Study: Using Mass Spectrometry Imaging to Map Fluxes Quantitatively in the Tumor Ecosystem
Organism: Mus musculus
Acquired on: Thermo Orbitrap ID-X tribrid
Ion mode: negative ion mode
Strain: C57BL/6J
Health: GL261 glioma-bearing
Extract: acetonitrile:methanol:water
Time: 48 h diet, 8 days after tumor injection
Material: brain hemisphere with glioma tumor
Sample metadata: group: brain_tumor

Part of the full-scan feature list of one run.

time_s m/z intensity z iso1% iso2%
670 89.024 1.4e4 - - -
670 113.036 2.0e3 - - -
672 173.495 5.3e3 - - -
672 125.900 4.1e3 - - -
672 88.988 3.5e3 - - -
674 115.040 2.0e3 - - -
676 133.014 7.8e3 - - -
676 83.025 6.4e3 - - -
676 93.019 6.0e3 - - -
676 85.029 4.7e3 - - -
676 91.031 4.6e3 - - -
676 116.035 2.1e3 - - -
676 97.041 1.9e3 - - -
678 195.906 8.7e3 - - -
678 154.947 6.4e3 - - -
678 172.958 4.6e3 - - -
678 351.311 3.9e3 - - -
678 114.934 3.7e3 - - -
678 91.040 3.2e3 - - -
678 118.927 2.7e3 - - -
678 726.794 1.9e3 - - -
680 93.001 3.5e4 - - -
680 87.009 5.6e3 - - -
680 130.087 3.8e3 - - -
680 129.056 1.9e3 - - -
682 88.040 6.0e3 - - -
682 138.935 5.7e3 - - -
682 102.056 3.1e3 - - -
682 746.813 2.1e3 - - -
682 179.056 2.1e3 - - -
682 111.020 2.0e3 - - -
684 87.003 2.5e3 - - -
684 124.040 2.4e3 - - -
686 173.104 8.1e3 1 18 -
686 100.986 7.1e3 - - -
686 173.496 5.2e3 - - -
686 131.082 3.1e3 - - -
686 80.965 2.9e3 - - -
688 121.041 3.7e3 - - -
688 236.920 3.0e3 - - -
690 93.001 3.7e4 - - -
690 92.034 3.5e4 - - -
690 176.961 8.0e3 - - -
690 94.990 7.3e3 - - -
690 125.900 4.9e3 - - -
690 235.923 4.2e3 - - -
690 154.947 2.5e3 - - -
690 166.957 2.1e3 - - -
690 127.897 2.1e3 - - -
690 77.970 1.9e3 - - -
692 252.934 1.8e4 - - -
692 166.054 8.1e3 - - -
692 234.920 8.0e3 - - -
692 175.960 6.6e3 - - -
692 107.934 5.1e3 - - -
692 134.047 4.9e3 - - -
692 98.025 4.6e3 - - -
692 91.040 3.9e3 - - -
692 75.009 3.8e3 - - -
692 746.815 2.5e3 - - -
692 116.072 2.2e3 - - -
692 760.900 2.1e3 - - -
694 372.902 3.3e4 - - -
694 330.911 1.1e4 - - -
694 414.859 8.0e3 - - -
694 93.019 5.3e3 - - -
694 608.883 4.1e3 - - -
694 200.953 3.0e3 - - -
694 235.954 2.9e3 - - -
694 234.918 2.7e3 - - -
694 93.009 2.5e3 - - -
694 548.853 1.9e3 - - -
694 461.867 1.9e3 - - -
696 95.980 8.9e3 - - -
696 572.812 7.8e3 - - -
696 162.982 2.2e3 - - -
696 105.044 2.1e3 - - -
698 173.494 5.3e3 - - -
698 175.961 5.1e3 - - -
700 89.024 1.4e4 - - -
700 99.926 1.1e4 - - -
700 116.927 7.0e3 - - -
700 154.947 3.7e3 - - -
700 91.031 3.6e3 - - -
700 272.883 3.5e3 - - -
700 87.003 2.5e3 - - -
702 98.025 4.4e3 - - -
704 133.014 8.1e3 - - -
704 90.028 5.4e3 - - -
705 92.022 8.5e3 - - -
705 88.040 6.7e3 - - -
705 83.025 6.6e3 - - -
705 96.977 6.1e3 - - -
705 125.900 5.8e3 - - -
705 75.962 4.8e3 - - -
705 94.993 3.2e3 - - -
705 87.003 2.6e3 - - -
705 116.035 2.1e3 - - -
705 179.056 2.1e3 - - -
705 74.994 2.0e3 - - -
